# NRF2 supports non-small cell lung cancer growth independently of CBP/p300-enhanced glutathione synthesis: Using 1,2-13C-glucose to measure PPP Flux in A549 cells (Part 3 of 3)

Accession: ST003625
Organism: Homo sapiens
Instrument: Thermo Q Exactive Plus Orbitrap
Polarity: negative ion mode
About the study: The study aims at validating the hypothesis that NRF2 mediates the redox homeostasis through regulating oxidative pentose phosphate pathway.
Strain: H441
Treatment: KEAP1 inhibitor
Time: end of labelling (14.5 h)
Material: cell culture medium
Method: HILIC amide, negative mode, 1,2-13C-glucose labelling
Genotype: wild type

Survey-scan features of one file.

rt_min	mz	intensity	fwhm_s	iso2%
3.49	182.056	9.1e4	4	-
3.49	201.025	1.3e6	67	-
3.49	217.048	1.5e5	4	-
3.49	157.993	7.5e4	7	-
3.50	125.899	1.8e5	2	-
3.50	95.980	1.2e5	5	-
3.50	244.068	7.7e4	2	-
3.50	91.030	1.2e6	4	-
3.50	271.094	8.9e4	5	-
3.50	199.987	7.5e4	18	-
3.50	298.142	7.4e4	4	-
3.51	181.070	3.7e5	5	-
3.51	62.984	1.3e5	14	-
3.51	242.087	1.0e5	4	-
3.51	116.933	3.3e5	7	-
3.51	347.043	2.1e5	5	-
3.51	185.045	7.3e4	12	-
3.52	174.992	2.1e5	59	-
3.52	117.048	1.2e5	3	-
3.52	115.030	1.4e6	3	-
3.52	116.070	1.0e6	6	-
3.52	215.032	6.3e5	6	-
3.52	125.899	2.2e5	3	-
3.52	116.024	1.9e5	16	-
3.52	218.999	1.3e5	27	-
3.52	211.170	9.5e4	4	-
3.53	141.010	1.9e5	5	-
3.53	129.018	1.3e5	18	-
3.54	91.030	1.5e6	1	-
3.54	158.938	1.2e6	65	-
3.54	118.029	2.6e5	78	-
3.54	381.882	1.5e5	27	-
3.54	189.050	1.3e5	3	-
3.54	145.041	7.9e5	4	-
3.54	242.051	6.6e5	7	-
3.54	71.013	6.6e5	6	-
3.54	73.019	6.4e5	6	-
3.54	167.877	4.6e5	107	-
3.54	87.007	2.8e5	9	-
3.54	224.068	2.4e5	6	-
3.54	114.027	1.5e5	6	-
3.54	199.133	1.4e5	10	-
3.55	113.023	2.5e5	5	-
3.55	125.899	2.0e5	5	-
3.55	209.004	1.1e5	9	-
3.55	239.077	1.1e5	3	-
3.55	395.049	7.9e4	6	-
3.55	227.068	2.1e5	6	-
3.55	246.062	1.8e5	6	-
3.55	97.019	1.6e5	5	-
3.55	371.119	1.3e5	2	-
3.55	87.035	1.3e5	3	-
3.55	72.016	8.6e4	5	-
3.55	401.078	7.3e4	1	-
3.55	119.016	1.4e6	2	-
3.55	241.084	1.4e6	6	-
3.55	163.051	1.3e6	6	-
3.55	245.062	4.6e5	6	-
3.55	133.041	2.8e5	6	-
3.55	280.988	2.4e5	7	-
3.55	151.051	1.6e5	3	-
3.55	150.048	1.3e5	6	-
3.55	240.100	8.4e4	4	-
3.55	74.031	7.2e4	6	-
3.56	101.023	8.2e5	7	-
3.56	114.055	7.2e5	4	-
3.56	103.030	4.1e5	6	-
3.56	117.048	1.8e5	3	-
3.56	72.992	1.7e5	19	-
3.56	127.030	1.3e5	5	-
3.56	248.843	1.2e5	3	-
3.56	132.037	1.2e5	5	-
3.56	223.073	1.1e5	6	-
3.56	179.055	5.1e5	6	-
3.56	61.019	3.4e5	2	-
3.56	86.032	1.6e5	6	-
3.56	143.034	1.5e5	4	-
3.56	221.070	1.4e5	6	-
3.56	161.045	1.4e5	6	-
3.56	95.980	8.4e4	7	-
3.56	255.063	8.3e4	4	-
3.57	249.095	1.5e6	7	-
3.57	222.076	1.2e6	7	32
3.57	186.099	9.9e5	6	-
3.57	246.121	2.5e5	6	-
3.57	63.991	2.1e5	10	-
3.57	185.093	1.8e5	6	-
3.57	93.048	1.1e5	7	-
3.57	61.025	1.0e5	2	-
3.57	217.107	9.5e4	8	-
3.57	309.052	8.3e4	4	-
3.57	73.025	8.2e4	3	-
3.57	124.065	3.2e5	3	-
3.57	248.089	1.8e5	6	-
3.57	248.849	1.7e5	3	-
3.57	167.082	1.0e5	4	-
3.57	92.042	1.0e5	6	-
3.58	141.070	2.2e5	4	-
3.58	116.042	1.1e5	7	-
3.58	60.031	1.7e5	5	-
